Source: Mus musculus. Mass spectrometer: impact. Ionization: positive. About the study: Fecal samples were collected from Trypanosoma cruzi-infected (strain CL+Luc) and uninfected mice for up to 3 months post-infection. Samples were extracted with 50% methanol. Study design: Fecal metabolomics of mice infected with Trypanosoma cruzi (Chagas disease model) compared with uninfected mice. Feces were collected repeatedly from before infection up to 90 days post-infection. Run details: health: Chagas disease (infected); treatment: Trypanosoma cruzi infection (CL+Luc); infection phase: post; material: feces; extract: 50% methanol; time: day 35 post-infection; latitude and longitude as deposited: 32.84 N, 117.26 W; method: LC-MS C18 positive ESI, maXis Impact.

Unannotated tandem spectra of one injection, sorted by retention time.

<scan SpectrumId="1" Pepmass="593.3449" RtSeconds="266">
<m_z>343.1672 344.1734 345.1771 466.2344 467.2411 468.2498 469.2562 470.2610 591.3183</m_z>
<intensity>100 77 16 9 8 18 14 4 25</intensity>
</scan>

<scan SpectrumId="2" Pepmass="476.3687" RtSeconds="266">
<m_z>85.0342 95.0903 109.1058 123.1205 135.1201 144.1053 180.1051 261.2247 279.2358 347.2076 405.2468 406.2510</m_z>
<intensity>10 5 5 3 3 6 4 3 8 3 100 16</intensity>
</scan>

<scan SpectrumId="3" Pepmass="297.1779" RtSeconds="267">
<m_z>83.0913 110.0639 124.0791 125.0877 126.0944 136.0797 164.0750 180.1052 211.1266 212.1322 225.1407 226.1447 269.1301 270.1397 271.1454 283.1483 285.1608 286.1681</m_z>
<intensity>16 26 86 33 25 31 39 13 52 21 24 9 14 20 32 26 100 16</intensity>
</scan>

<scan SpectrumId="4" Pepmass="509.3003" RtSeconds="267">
<m_z>85.0319 126.0258 168.1060 180.1055 198.0865 255.1734 259.1923 297.2088 330.1753 343.1669 344.1752 348.1866 351.1823 383.2933 384.2742 385.1409 385.2815 507.3173</m_z>
<intensity>28 74 16 59 15 22 33 16 21 42 27 15 19 21 100 24 32 40</intensity>
</scan>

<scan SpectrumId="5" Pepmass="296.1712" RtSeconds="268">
<m_z>83.0910 96.0851 110.0643 124.0797 125.0872 126.0930 136.0795 164.0753 180.1038 211.1251 212.1305 225.1399 269.1296 270.1381 271.1491 283.1446 285.1614 286.1655</m_z>
<intensity>15 17 45 100 48 14 30 51 16 64 24 38 20 13 22 22 98 16</intensity>
</scan>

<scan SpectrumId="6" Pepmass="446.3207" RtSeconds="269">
<m_z>85.0338 99.0852 109.0676 119.0899 133.1055 144.1062 149.1003 151.0795 155.1094 165.0926 223.1707 249.1860 253.1087 265.1812 367.2132 375.2003 426.2856 444.2970</m_z>
<intensity>28 15 9 10 14 16 11 11 17 11 21 15 27 8 7 28 9 100</intensity>
</scan>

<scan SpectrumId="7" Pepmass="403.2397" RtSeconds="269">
<m_z>331.2113 332.2149</m_z>
<intensity>100 16</intensity>
</scan>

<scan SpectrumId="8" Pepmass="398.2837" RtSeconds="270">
<m_z>85.0332 103.0793 105.0759 119.0897 129.0735 131.0748 132.0790 145.1036 147.1215 159.0839 171.1189 175.1367 263.0852 271.1704 331.2122 361.2891 395.2367 396.2426</m_z>
<intensity>5 7 5 3 4 66 6 4 4 4 4 6 7 4 100 3 6 5</intensity>
</scan>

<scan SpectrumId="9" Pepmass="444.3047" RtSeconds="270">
<m_z>85.0340 95.0893 107.0911 109.1046 125.1015 131.0892 137.0988 144.1046 145.0316 177.0576 223.1742 237.1850 265.1800 321.2113 353.2496 371.2628 375.2028 444.2983</m_z>
<intensity>17 11 9 18 9 13 12 21 18 41 16 14 18 16 16 11 31 100</intensity>
</scan>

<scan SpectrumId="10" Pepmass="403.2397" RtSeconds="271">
<m_z>331.2118 332.2151</m_z>
<intensity>100 17</intensity>
</scan>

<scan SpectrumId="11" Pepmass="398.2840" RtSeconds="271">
<m_z>103.0796 131.0744 132.0786 331.2119 344.2581</m_z>
<intensity>17 64 4 100 3</intensity>
</scan>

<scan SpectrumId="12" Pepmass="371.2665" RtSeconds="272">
<m_z>107.0890 119.0895 131.0896 133.1048 145.1053 147.1209 157.1049 159.1208 169.1053 185.1361 199.1524 211.1507 213.1679 229.1629 247.1720 261.1898 353.2488 355.2644</m_z>
<intensity>39 59 31 47 69 52 44 76 37 40 44 63 39 33 95 35 52 100</intensity>
</scan>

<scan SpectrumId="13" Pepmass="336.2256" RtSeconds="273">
<m_z>79.0591 85.0334 105.0749 119.0881 121.1052 123.0840 124.0799 125.0863 133.0682 133.1060 144.1049 147.1204 157.0546 159.1208 175.1151 175.1509 221.1586 336.2208</m_z>
<intensity>12 100 18 13 18 13 21 19 23 18 15 46 13 13 13 12 13 40</intensity>
</scan>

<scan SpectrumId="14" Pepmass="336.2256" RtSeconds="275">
<m_z>85.0336 91.0591 105.0735 107.0895 110.0723 119.0892 121.1045 124.0794 133.1057 144.1062 145.1050 147.1201 157.0534 175.1163 221.1571 229.1261 277.1465 334.2382</m_z>
<intensity>100 13 18 13 11 16 9 8 18 19 12 54 14 14 16 10 27 9</intensity>
</scan>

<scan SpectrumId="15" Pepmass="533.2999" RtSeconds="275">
<m_z>85.0328 121.1052 126.0261 135.0843 137.0993 144.1054 211.1497 229.1617 247.1719 372.1845 407.2923 408.2762 409.2808 447.2415 465.2537 483.2623 531.2862 531.3316</m_z>
<intensity>14 11 51 9 10 20 10 15 41 14 20 100 25 11 12 10 10 11</intensity>
</scan>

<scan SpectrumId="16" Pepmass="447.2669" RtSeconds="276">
<m_z>110.0753 124.0796 134.0319 140.1105 156.0822 159.1208 253.1958 271.2098 279.2353 375.2372 376.2404 377.2433 395.2970 445.2578</m_z>
<intensity>4 7 5 6 3 3 6 3 4 100 20 3 4 5</intensity>
</scan>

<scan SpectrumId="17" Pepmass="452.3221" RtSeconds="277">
<m_z>107.0892 110.0757 137.0644 147.1211 156.0804 159.1205 213.1660 253.1961 271.2096 377.2437 395.3001 397.3128 404.2928 406.3112 407.3087 415.3226 449.2632 450.2956</m_z>
<intensity>16 100 19 18 87 24 18 30 22 26 20 29 16 53 20 18 38 48</intensity>
</scan>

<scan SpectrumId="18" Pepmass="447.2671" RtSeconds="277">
<m_z>124.0796 140.1111 253.1948 375.2371 376.2400 445.2598</m_z>
<intensity>8 5 3 100 25 4</intensity>
</scan>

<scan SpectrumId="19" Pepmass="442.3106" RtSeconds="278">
<m_z>95.0899 111.0587 121.1045 124.0787 131.0734 133.1050 137.0642 140.1108 149.1358 157.1048 159.1208 173.1349 228.0511 250.1462 253.2001 269.1912 353.2521 375.2369</m_z>
<intensity>11 11 11 13 41 11 17 19 11 12 12 11 20 10 12 13 11 100</intensity>
</scan>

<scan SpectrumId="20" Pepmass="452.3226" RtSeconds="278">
<m_z>95.0900 107.0887 110.0754 145.1057 147.1208 156.0809 159.1196 161.1366 213.1659 253.1981 271.2072 377.2451 397.3119 406.3088 407.3106 415.3210 449.2632 450.2961</m_z>
<intensity>15 15 100 16 16 84 18 18 21 24 32 20 30 73 24 20 23 18</intensity>
</scan>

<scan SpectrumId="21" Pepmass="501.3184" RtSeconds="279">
<m_z>86.1020 98.1010 116.0747 132.0839 134.1004 217.1730 218.1760 229.1575 245.1676 246.1717 273.1618 274.1638 345.1477 363.1568 499.3182</m_z>
<intensity>10 29 22 12 21 58 10 8 100 21 47 10 9 3 3</intensity>
</scan>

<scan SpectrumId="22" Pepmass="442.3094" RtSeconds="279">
<m_z>111.0593 119.0890 121.1046 124.0797 131.0746 133.1058 137.0636 140.1105 157.1035 161.1371 199.1515 228.0500 251.1826 269.1950 299.1057 319.1927 353.2470 375.2369</m_z>
<intensity>11 13 14 32 48 15 27 13 15 13 12 24 15 16 11 12 16 100</intensity>
</scan>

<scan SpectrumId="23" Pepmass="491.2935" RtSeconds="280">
<m_z>145.1056 149.1008 351.1873 369.1997 419.2639 420.2662 421.2704 472.3422 489.2560 489.3184</m_z>
<intensity>3 6 7 6 100 23 4 3 3 11</intensity>
</scan>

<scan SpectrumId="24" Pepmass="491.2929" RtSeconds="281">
<m_z>149.1010 419.2639 420.2681 421.2668 489.3183</m_z>
<intensity>4 100 22 3 4</intensity>
</scan>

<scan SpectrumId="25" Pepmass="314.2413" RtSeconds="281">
<m_z>83.0898 85.0331 93.0763 95.0909 105.0743 107.0890 109.1051 131.0894 135.1210 144.1042 151.1156 153.1319 171.1176 223.1188 227.0865 229.1349 255.1185 255.1620</m_z>
<intensity>7 100 12 7 11 10 21 8 13 21 7 17 8 11 8 7 14 19</intensity>
</scan>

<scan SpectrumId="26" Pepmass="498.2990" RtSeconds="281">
<m_z>126.0258 145.1053 159.1225 180.1054 199.1505 208.0663 209.1353 215.1835 217.1726 227.1471 229.1574 245.1683 273.1620 319.2435 337.2548 462.2679 463.2734 464.2857</m_z>
<intensity>86 28 36 25 25 42 27 26 56 31 24 87 54 38 80 100 34 30</intensity>
</scan>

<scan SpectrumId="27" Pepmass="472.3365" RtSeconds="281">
<m_z>107.0893 131.0752 131.0896 133.1053 144.1051 147.1206 149.1008 149.1364 159.1221 180.1061 275.2029 287.1409 327.1372 345.1463 346.1508 347.1596 351.1840 470.3166</m_z>
<intensity>5 5 5 5 10 6 6 5 6 6 9 5 4 100 20 10 5 5</intensity>
</scan>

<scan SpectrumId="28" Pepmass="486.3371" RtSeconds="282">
<m_z>103.0800 131.0742 152.0746 156.0797 159.1203 166.0905 180.1053 258.1342 271.1472 299.1421 330.1614 331.1667 332.1713 358.1521 359.1617 360.1653 361.1660 419.2642</m_z>
<intensity>4 12 5 3 3 3 5 3 7 5 4 27 9 3 100 30 5 30</intensity>
</scan>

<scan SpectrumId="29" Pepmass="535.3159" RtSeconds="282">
<m_z>85.0335 121.1052 126.0261 133.1049 135.1210 137.0998 144.1056 147.1206 148.0074 213.1670 231.1779 249.1881 351.2200 374.2010 409.3085 410.2928 411.2961 462.2686</m_z>
<intensity>14 13 43 7 7 7 15 9 9 9 7 41 7 8 17 100 30 10</intensity>
</scan>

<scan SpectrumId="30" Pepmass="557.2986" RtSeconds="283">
<m_z>144.1070 148.0078 192.1057 288.1968 305.1886 333.1807 372.2150 373.2014 374.2032 396.1837 428.2085 432.2752 457.3322 498.2158 499.2179 536.2375 554.2471 555.2492</m_z>
<intensity>12 100 29 16 10 6 9 27 9 18 13 10 15 36 11 11 93 43</intensity>
</scan>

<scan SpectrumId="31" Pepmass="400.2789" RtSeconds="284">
<m_z>85.0333 93.0751 109.1055 119.0895 123.0847 133.1046 137.1001 144.1055 161.1361 175.1512 185.1361 193.1627 203.1471 204.1503 221.1565 222.1589 228.0510 331.2114</m_z>
<intensity>85 16 18 26 26 16 43 39 15 52 52 16 74 14 100 16 16 71</intensity>
</scan>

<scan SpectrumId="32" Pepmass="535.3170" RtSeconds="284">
<m_z>85.0338 121.1066 126.0266 144.1064 147.1202 162.1168 203.1824 213.1661 231.1778 249.1874 250.1922 374.2008 409.3072 410.2925 411.2974 463.2890 464.2924 533.3448</m_z>
<intensity>11 14 44 14 9 8 8 9 13 43 8 10 19 100 27 77 19 8</intensity>
</scan>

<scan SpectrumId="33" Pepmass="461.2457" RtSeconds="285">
<m_z>85.0335 121.1045 130.0538 135.1203 144.1064 145.1060 159.1199 213.1670 228.0519 256.0454 315.0821 331.2126 389.2167 390.2189 403.2325 458.3498 459.3551 461.2393</m_z>
<intensity>9 5 6 7 9 5 5 5 12 7 5 16 92 23 11 11 6 100</intensity>
</scan>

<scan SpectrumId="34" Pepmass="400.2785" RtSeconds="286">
<m_z>85.0334 93.0743 95.0907 107.0906 119.0898 121.1061 123.0848 137.1003 144.1056 161.1356 175.1519 185.1357 193.1615 203.1460 221.1566 222.1611 323.1886 331.2119</m_z>
<intensity>100 11 12 11 38 15 21 33 33 18 48 43 13 56 88 12 12 24</intensity>
</scan>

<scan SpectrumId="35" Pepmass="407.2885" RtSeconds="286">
<m_z>107.0899 145.1049 147.1209 159.1203 171.1207 185.1361 197.1359 199.1520 213.1672 227.1462 231.1771 259.1731 307.2444 325.2556 335.2407 353.2501 354.2542 371.2610</m_z>
<intensity>29 33 27 28 23 22 24 54 84 38 31 26 31 65 31 100 35 80</intensity>
</scan>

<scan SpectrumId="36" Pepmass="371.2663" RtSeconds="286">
<m_z>107.0907 119.0893 133.1053 135.1201 143.0891 145.1048 147.1216 157.1046 159.1208 161.1365 180.1066 185.1362 197.1365 199.1510 211.1501 213.1691 353.2477 355.2641</m_z>
<intensity>30 39 52 31 38 50 44 40 93 32 33 45 32 34 34 39 100 55</intensity>
</scan>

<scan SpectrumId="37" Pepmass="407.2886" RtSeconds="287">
<m_z>107.0900 133.1048 145.1050 147.1205 157.1051 159.1199 197.1356 199.1512 211.1510 213.1669 227.1462 231.1776 245.1580 325.2544 335.2406 353.2499 354.2491 371.2596</m_z>
<intensity>48 30 57 39 41 36 27 44 29 92 37 27 33 59 35 100 31 83</intensity>
</scan>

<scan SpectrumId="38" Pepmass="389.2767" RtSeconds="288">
<m_z>107.0898 119.0902 121.1045 131.0885 133.1059 135.1193 145.1055 147.1207 159.1211 199.1520 213.1666 227.1446 259.1706 335.2378 353.2499 354.2525 355.2656 371.2609</m_z>
<intensity>26 27 28 30 36 25 60 47 64 41 35 43 25 30 100 29 77 87</intensity>
</scan>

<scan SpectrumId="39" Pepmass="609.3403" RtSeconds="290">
<m_z>124.0795 164.0741 180.1053 181.1087 182.0844 287.1426 303.1725 304.1764 413.2686 482.2322 484.2454 485.2483</m_z>
<intensity>6 4 100 11 7 4 39 8 3 3 10 3</intensity>
</scan>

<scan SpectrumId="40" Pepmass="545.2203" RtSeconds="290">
<m_z>180.1050 297.1628 298.1685 355.2664 356.2660 397.3120 409.1842 411.2235 427.1911 429.2321 429.3025 430.3055 447.2453 448.2437 509.1876 527.1997 528.2023 545.2123</m_z>
<intensity>25 61 20 61 22 28 25 42 19 41 83 24 44 18 29 100 25 37</intensity>
</scan>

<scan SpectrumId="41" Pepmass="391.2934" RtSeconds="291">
<m_z>95.0907 105.0740 107.0894 119.0899 133.1053 135.1214 145.1053 147.1209 159.1203 161.1368 185.1344 199.1515 213.1681 337.2532 353.2509 355.2653 356.2689 371.2601</m_z>
<intensity>13 13 19 13 17 13 18 28 26 20 13 16 26 19 23 100 25 18</intensity>
</scan>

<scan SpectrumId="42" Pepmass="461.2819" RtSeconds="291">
<m_z>389.2529 390.2568 391.2593</m_z>
<intensity>100 24 3</intensity>
</scan>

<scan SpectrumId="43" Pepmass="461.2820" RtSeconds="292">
<m_z>389.2530 390.2562 391.2592</m_z>
<intensity>100 23 3</intensity>
</scan>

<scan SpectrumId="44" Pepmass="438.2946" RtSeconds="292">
<m_z>85.0334 103.0800 123.0481 124.0513 131.0745 137.0632 144.1061 145.1059 149.0633 163.0792 177.0943 249.1884 277.1824 278.1861 281.2288 379.2133 380.2163 381.3179</m_z>
<intensity>52 5 100 9 19 5 15 4 6 12 4 27 92 20 5 18 7 7</intensity>
</scan>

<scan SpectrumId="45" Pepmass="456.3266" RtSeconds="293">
<m_z>103.0795 131.0746 389.2529</m_z>
<intensity>7 31 100</intensity>
</scan>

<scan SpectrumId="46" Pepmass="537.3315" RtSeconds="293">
<m_z>85.0336 126.0262 144.1063 205.1977 223.2093 268.2293 269.2144 287.2238 325.2403 353.2354 355.2665 358.2083 376.2192 411.3235 412.3086 413.3127 463.2881 535.3085</m_z>
<intensity>24 37 11 6 6 6 6 25 12 7 6 11 8 16 100 24 8 21</intensity>
</scan>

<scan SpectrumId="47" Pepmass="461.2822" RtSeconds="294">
<m_z>389.2524 390.2556</m_z>
<intensity>100 23</intensity>
</scan>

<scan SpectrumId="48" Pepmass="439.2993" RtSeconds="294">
<m_z>85.0333 103.0799 123.0477 131.0741 132.0771 137.0631 144.0471 144.1059 149.0631 163.0791 249.1874 250.1476 250.1900 277.1819 278.1857 308.0713 351.0872 379.2125</m_z>
<intensity>58 22 100 84 9 35 5 16 7 20 28 6 6 85 16 13 12 13</intensity>
</scan>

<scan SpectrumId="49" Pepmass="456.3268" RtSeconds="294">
<m_z>103.0797 131.0741 389.2524</m_z>
<intensity>7 33 100</intensity>
</scan>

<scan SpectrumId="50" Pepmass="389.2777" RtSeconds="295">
<m_z>107.0899 133.1052 145.1047 157.1046 159.1201 173.1353 197.1359 199.1514 211.1512 227.1459 229.1614 245.1560 259.1713 335.2389 353.2493 354.2525 371.2596 372.2630</m_z>
<intensity>14 19 21 17 29 15 17 21 17 29 20 18 15 43 100 17 60 16</intensity>
</scan>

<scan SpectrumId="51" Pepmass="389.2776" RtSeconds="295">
<m_z>107.0892 119.0896 133.1053 145.1052 147.1202 157.1046 159.1204 161.1362 173.1347 211.1509 227.1456 229.1606 245.1554 335.2383 353.2489 354.2516 355.2648 371.2587</m_z>
<intensity>23 26 29 31 34 25 48 23 21 25 29 22 22 44 100 22 39 59</intensity>
</scan>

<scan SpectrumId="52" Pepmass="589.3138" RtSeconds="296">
<m_z>299.1408 333.1852 343.1663 346.1926 348.2085 349.2119 392.1985 405.2064 406.2135 407.2174 421.2370 422.2407 447.2165 462.2014 464.2188 465.2254 466.2332 467.2371</m_z>
<intensity>19 5 7 9 19 5 12 5 16 5 19 6 7 4 100 91 89 20</intensity>
</scan>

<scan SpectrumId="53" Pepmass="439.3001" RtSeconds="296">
<m_z>85.0328 103.0802 123.0478 131.0741 132.0779 133.1053 137.0635 144.1066 145.1048 163.0793 177.0576 249.1877 277.1819 278.1852 308.0699 351.0924 353.2460 379.2121</m_z>
<intensity>51 24 81 100 8 9 54 13 10 9 9 24 74 19 21 15 8 18</intensity>
</scan>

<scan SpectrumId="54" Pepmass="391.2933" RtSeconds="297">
<m_z>105.0740 107.0898 119.0894 133.1051 145.1048 147.1205 159.1207 161.1363 175.1516 207.1411 211.1514 213.1671 231.1768 247.1714 261.1876 355.2651 356.2677 373.2759</m_z>
<intensity>27 36 37 49 33 71 36 62 23 42 25 27 20 35 41 100 30 34</intensity>
</scan>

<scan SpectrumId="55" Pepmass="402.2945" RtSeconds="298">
<m_z>85.0334 95.0904 107.0897 109.1050 121.1054 133.1047 144.1056 145.1050 147.1214 159.1214 177.1684 195.1778 241.1820 259.1928 297.2074 325.2007 381.3176 382.3234</m_z>
<intensity>100 21 19 18 23 16 25 21 18 16 31 22 14 58 34 15 27 29</intensity>
</scan>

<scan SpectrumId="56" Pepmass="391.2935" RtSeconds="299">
<m_z>105.0741 107.0895 119.0899 133.1053 145.1051 147.1205 159.1204 161.1357 207.1409 211.1508 213.1658 231.1770 247.1717 261.1866 353.2485 355.2652 356.2677 373.2755</m_z>
<intensity>28 34 40 61 42 80 45 60 40 24 32 23 33 39 23 100 24 32</intensity>
</scan>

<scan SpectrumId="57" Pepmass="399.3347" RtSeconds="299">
<m_z>85.0341 95.0903 107.0894 109.1056 133.1051 145.1042 147.1199 159.1200 171.1204 173.1352 199.1510 201.1669 213.1666 241.1983 255.2118 381.3170 382.3212 399.3289</m_z>
<intensity>18 13 15 17 16 31 17 23 13 13 15 13 30 12 14 100 27 12</intensity>
</scan>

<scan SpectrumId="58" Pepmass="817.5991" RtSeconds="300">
<m_z>247.1714 261.1863 353.2486 355.2649 356.2678 371.2603 372.2618 373.2755 374.2787 375.2833 389.2699</m_z>
<intensity>5 4 6 31 8 10 3 100 26 3 4</intensity>
</scan>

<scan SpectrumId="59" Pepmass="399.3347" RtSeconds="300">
<m_z>85.0332 95.0905 105.0750 107.0893 109.1053 119.0895 121.1057 135.1208 145.1047 147.1204 157.1053 159.1209 199.1521 213.1665 227.1824 255.2122 381.3177 382.3210</m_z>
<intensity>31 20 20 27 22 25 19 23 42 20 19 32 22 43 23 21 100 24</intensity>
</scan>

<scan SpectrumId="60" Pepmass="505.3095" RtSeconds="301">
<m_z>109.1052 119.0900 133.1038 145.1072 147.1202 149.0992 159.1197 173.1340 355.2655 356.2649 373.2743 433.2785 434.2844 447.2934 448.2968 472.3339 502.3196 503.3193</m_z>
<intensity>5 5 5 5 8 6 6 5 23 5 10 100 23 26 7 5 5 14</intensity>
</scan>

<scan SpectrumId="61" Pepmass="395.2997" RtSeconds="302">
<m_z>70.0709 81.0752 147.0842 151.0795 161.1001 163.0796 175.0799 175.1149 203.1100 227.1817 245.1924 255.1763 273.1876 330.2450 359.2732 360.2586 377.2816 378.2848</m_z>
<intensity>23 24 60 45 29 54 45 35 25 28 61 25 44 100 75 44 83 25</intensity>
</scan>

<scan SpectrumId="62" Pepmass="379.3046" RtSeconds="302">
<m_z>72.0861 81.0759 95.0903 109.1060 113.0641 121.1029 133.1042 147.0843 147.1194 154.0902 157.1043 159.1193 171.1193 245.1926 344.2613 361.2867 362.2707 363.2739</m_z>
<intensity>27 23 45 27 26 26 23 23 22 25 22 22 25 40 87 57 100 26</intensity>
</scan>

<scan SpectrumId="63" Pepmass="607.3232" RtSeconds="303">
<m_z>148.0796 149.0841 150.0952 166.0898 167.0938 168.1051 180.1050 273.1622 275.1783 291.1727 292.1760 293.1887 299.1421 303.1731 357.1460 359.1625 482.2290 484.2448</m_z>
<intensity>36 5 7 100 8 16 14 21 7 34 6 14 4 5 4 5 7 5</intensity>
</scan>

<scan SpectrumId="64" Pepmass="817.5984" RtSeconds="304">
<m_z>159.1208 337.2550 355.2654 356.2687 357.2719 373.2761 374.2794 391.2864</m_z>
<intensity>4 10 100 27 3 67 20 4</intensity>
</scan>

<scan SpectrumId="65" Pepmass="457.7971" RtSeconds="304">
<m_z>85.0340 95.0907 131.0745 144.1049 147.1219 149.1005 149.1357 150.1026 159.1201 161.1368 279.2324 355.2639 387.2355 389.2530 390.2583 431.2704 445.2056 455.2573</m_z>
<intensity>10 6 13 10 9 24 6 6 8 6 10 14 10 100 7 7 6 5</intensity>
</scan>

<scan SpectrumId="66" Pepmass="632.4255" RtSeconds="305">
<m_z>131.0743 147.1202 159.1199 161.1362 313.1548 337.2540 355.2664 356.2688 373.2745 374.2780 411.2222 429.2309 447.2422 448.2460 465.2548 466.2576 483.2633 629.2932</m_z>
<intensity>13 8 11 8 9 11 100 27 30 9 12 16 40 11 55 21 11 8</intensity>
</scan>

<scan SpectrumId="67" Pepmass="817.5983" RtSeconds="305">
<m_z>159.1208 337.2552 355.2655 356.2688 357.2715 373.2760 374.2795 391.2862</m_z>
<intensity>4 11 100 27 3 68 20 3</intensity>
</scan>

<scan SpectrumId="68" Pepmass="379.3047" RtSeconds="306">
<m_z>147.0843 151.0789 161.0999 163.0789 175.0789 175.1156 185.1001 189.0946 203.1102 227.1822 245.1930 255.1772 273.1876 290.2144 344.2608 345.2635 361.2876 362.2906</m_z>
<intensity>35 26 17 33 30 24 14 12 16 18 36 19 35 16 100 19 93 17</intensity>
</scan>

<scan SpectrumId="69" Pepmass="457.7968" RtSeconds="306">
<m_z>85.0331 95.0916 109.1066 131.0750 133.1072 135.1208 137.0996 145.1041 149.0995 159.1211 161.1360 279.2342 355.2657 387.2386 389.2535 390.2573 445.2024 447.2446</m_z>
<intensity>16 16 12 11 11 13 14 12 51 12 12 12 20 12 100 14 15 12</intensity>
</scan>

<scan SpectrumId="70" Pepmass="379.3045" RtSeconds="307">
<m_z>129.0738 147.0842 151.0795 161.0999 163.0791 171.1206 175.0789 175.1155 185.0997 203.1099 227.1825 245.1930 255.1771 273.1877 344.2607 345.2636 361.2872 362.2892</m_z>
<intensity>16 46 29 22 41 16 33 26 16 20 17 40 20 38 100 21 97 19</intensity>
</scan>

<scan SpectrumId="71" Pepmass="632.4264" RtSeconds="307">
<m_z>159.1207 161.1367 337.2574 353.2480 355.2653 356.2686 373.2768 374.2807 429.2326 445.2267 447.2428 448.2498 463.2399 465.2524 466.2542 481.2483 482.2523 483.2616</m_z>
<intensity>15 7 12 10 100 23 31 8 12 17 35 9 15 44 10 32 10 9</intensity>
</scan>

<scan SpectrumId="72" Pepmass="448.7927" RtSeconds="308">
<m_z>85.0335 119.0888 131.0894 133.1046 145.1052 147.1202 159.1206 161.1358 353.2485 355.2647 356.2683 411.2230 427.2169 429.2324 445.2283 446.2307 446.4013 447.2431</m_z>
<intensity>27 15 17 20 34 17 35 16 14 73 23 25 17 37 52 14 14 100</intensity>
</scan>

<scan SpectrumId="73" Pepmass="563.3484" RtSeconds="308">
<m_z>85.0336 121.1061 126.0262 135.1203 144.1055 149.1358 162.1161 259.2080 277.2186 278.2227 361.2383 379.2496 384.2215 402.2326 437.3391 438.3233 439.3268 440.3275</m_z>
<intensity>11 9 33 8 13 4 5 5 28 7 7 9 6 9 14 100 28 4</intensity>
</scan>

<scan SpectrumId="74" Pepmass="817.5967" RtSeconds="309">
<m_z>159.1208 245.1566 271.1721 335.2395 336.2430 337.2545 353.2499 354.2530 355.2655 356.2687 357.2713 371.2607 372.2638 373.2761 374.2795 389.2712 390.2740 391.2851</m_z>
<intensity>4 6 7 14 4 12 50 16 100 27 3 24 7 75 21 19 6 6</intensity>
</scan>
